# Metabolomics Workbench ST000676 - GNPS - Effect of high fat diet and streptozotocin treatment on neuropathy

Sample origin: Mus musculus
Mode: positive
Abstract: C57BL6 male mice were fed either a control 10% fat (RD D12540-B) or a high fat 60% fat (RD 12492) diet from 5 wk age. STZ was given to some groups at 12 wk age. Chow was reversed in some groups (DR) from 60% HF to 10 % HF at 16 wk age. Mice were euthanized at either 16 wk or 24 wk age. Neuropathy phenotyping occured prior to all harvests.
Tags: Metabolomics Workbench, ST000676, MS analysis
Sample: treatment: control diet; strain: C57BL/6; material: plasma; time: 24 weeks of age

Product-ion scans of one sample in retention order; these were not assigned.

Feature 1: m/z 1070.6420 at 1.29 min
(544.3411 m/z, 0.444)
(545.3438 m/z, 0.451)
(568.3391 m/z, 0.166)
(569.3448 m/z, 0.181)
(1070.6415 m/z, 1.000)

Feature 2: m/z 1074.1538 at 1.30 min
(483.2472 m/z, 0.023)
(520.3400 m/z, 0.131)
(521.3458 m/z, 0.028)
(542.3212 m/z, 0.192)
(543.3277 m/z, 0.070)
(544.3398 m/z, 0.094)
(545.3380 m/z, 0.019)
(548.2683 m/z, 0.013)
(566.3197 m/z, 0.075)
(567.3318 m/z, 0.027)
(568.3292 m/z, 0.014)
(1039.6705 m/z, 0.076)
(1061.6588 m/z, 0.317)
(1062.6605 m/z, 0.221)
(1063.6732 m/z, 0.141)
(1074.1448 m/z, 1.000)

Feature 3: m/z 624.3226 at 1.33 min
(461.2029 m/z, 0.237)
(483.2496 m/z, 0.362)
(503.1891 m/z, 0.300)
(542.3228 m/z, 1.000)
(564.2443 m/z, 0.152)
(564.3047 m/z, 0.143)
(624.3251 m/z, 0.867)

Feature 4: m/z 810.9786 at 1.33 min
(104.1062 m/z, 0.026)
(184.0743 m/z, 0.010)
(502.3242 m/z, 0.010)
(526.3245 m/z, 0.006)
(539.3093 m/z, 0.020)
(551.3153 m/z, 0.035)
(558.2971 m/z, 0.007)
(566.3280 m/z, 0.005)
(793.5359 m/z, 0.009)
(808.4066 m/z, 0.005)
(810.9801 m/z, 1.000)

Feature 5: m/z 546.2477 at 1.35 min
(104.1074 m/z, 0.094)
(124.9997 m/z, 0.047)
(184.0735 m/z, 1.000)
(185.0763 m/z, 0.165)
(186.0778 m/z, 0.108)
(528.3401 m/z, 0.319)

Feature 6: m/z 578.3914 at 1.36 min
(184.0727 m/z, 0.113)
(502.3307 m/z, 0.070)
(520.3405 m/z, 1.000)
(578.3965 m/z, 0.143)

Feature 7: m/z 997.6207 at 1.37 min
(496.3420 m/z, 0.110)
(520.3420 m/z, 1.000)
(997.6297 m/z, 0.570)

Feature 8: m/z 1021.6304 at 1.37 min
(496.3403 m/z, 0.049)
(520.3408 m/z, 1.000)
(544.3408 m/z, 0.193)
(1021.6302 m/z, 0.632)

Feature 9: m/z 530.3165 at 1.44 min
(104.1075 m/z, 0.032)
(146.9817 m/z, 0.021)
(184.0719 m/z, 0.025)
(325.2669 m/z, 0.017)
(343.1968 m/z, 0.012)
(389.2694 m/z, 0.082)
(455.1803 m/z, 0.013)
(459.2477 m/z, 0.044)
(471.2497 m/z, 0.243)
(479.1903 m/z, 0.068)
(483.2322 m/z, 0.016)
(483.2505 m/z, 0.036)
(499.7599 m/z, 0.018)
(502.3293 m/z, 0.011)
(508.7672 m/z, 0.017)
(512.3137 m/z, 0.016)
(518.3210 m/z, 0.163)
(520.3380 m/z, 0.054)
(530.3191 m/z, 1.000)

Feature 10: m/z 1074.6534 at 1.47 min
(483.2523 m/z, 0.022)
(496.3376 m/z, 0.039)
(518.3155 m/z, 0.031)
(518.3366 m/z, 0.026)
(519.3179 m/z, 0.018)
(520.3282 m/z, 0.021)
(520.3573 m/z, 0.022)
(542.3190 m/z, 0.134)
(543.3330 m/z, 0.028)
(544.3351 m/z, 0.020)
(546.3412 m/z, 0.024)
(546.3613 m/z, 0.034)
(547.3662 m/z, 0.041)
(566.3220 m/z, 0.040)
(566.3562 m/z, 0.013)
(567.3262 m/z, 0.020)
(568.3358 m/z, 0.066)
(571.3453 m/z, 0.015)
(572.3561 m/z, 0.013)
(592.3344 m/z, 0.022)
(1015.6805 m/z, 0.022)
(1016.6771 m/z, 0.191)
(1037.6649 m/z, 0.040)
(1061.6384 m/z, 0.053)
(1061.6737 m/z, 0.017)
(1062.6652 m/z, 0.017)
(1063.6569 m/z, 0.030)
(1074.6541 m/z, 1.000)

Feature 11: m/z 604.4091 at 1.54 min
(184.0730 m/z, 0.121)
(528.3452 m/z, 0.050)
(546.3565 m/z, 1.000)
(604.4071 m/z, 0.189)

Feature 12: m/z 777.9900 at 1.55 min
(459.2428 m/z, 0.112)
(459.2618 m/z, 0.141)
(483.2563 m/z, 0.082)
(496.3612 m/z, 0.081)
(518.3254 m/z, 1.000)
(519.3217 m/z, 0.080)
(542.3249 m/z, 0.351)
(591.3697 m/z, 0.102)
(592.3598 m/z, 0.096)
(777.9910 m/z, 0.746)
